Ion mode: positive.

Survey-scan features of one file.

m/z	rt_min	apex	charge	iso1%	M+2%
169.007	1.50	1.8e2	-	-	-
437.961	1.51	2.6e2	-	-	-
230.983	1.51	9.3e1	-	-	-
111.004	1.51	8.7e1	-	-	-
393.971	1.52	3.4e2	-	-	-
129.013	1.52	2.9e2	-	-	-
438.966	1.52	2.6e2	1	20	31
138.998	1.52	2.5e2	-	-	-
215.009	1.52	9.9e1	-	-	-
157.008	1.52	8.7e1	-	-	-
673.159	1.54	1.0e2	-	-	-
337.079	1.55	3.0e2	2	34	-
165.051	1.58	1.0e2	-	-	-
123.038	1.79	3.3e2	-	-	-
322.072	1.81	5.3e2	1	18	-
643.149	1.81	5.2e2	1	26	-
322.579	1.81	1.6e2	-	-	-
514.108	1.81	1.2e2	-	-	-
130.045	1.82	1.0e2	-	-	-
332.123	1.83	3.1e2	-	-	-
113.030	1.84	9.4e1	-	-	-
229.145	1.85	1.0e2	-	-	-
182.070	1.88	6.9e2	-	-	-
613.139	1.88	5.6e2	1	22	16
165.047	1.88	4.8e2	-	-	-
307.068	1.88	3.9e2	2	36	-
136.070	1.88	2.7e2	1	13	-
183.078	1.88	1.2e2	1	20	-
147.039	1.88	1.1e2	-	-	-
289.965	1.88	8.4e1	-	-	-
101.019	1.89	1.9e2	1	6	-
484.102	1.89	1.4e2	-	-	-
308.075	1.89	1.2e2	-	-	-
355.063	1.89	9.6e1	-	-	-
407.988	1.89	9.3e1	-	-	-
346.047	1.89	9.0e1	-	-	-
241.144	1.90	8.4e1	-	-	-
348.059	1.95	3.3e2	1	18	-
132.094	1.96	4.5e2	-	-	-
269.099	1.98	3.9e2	-	-	-
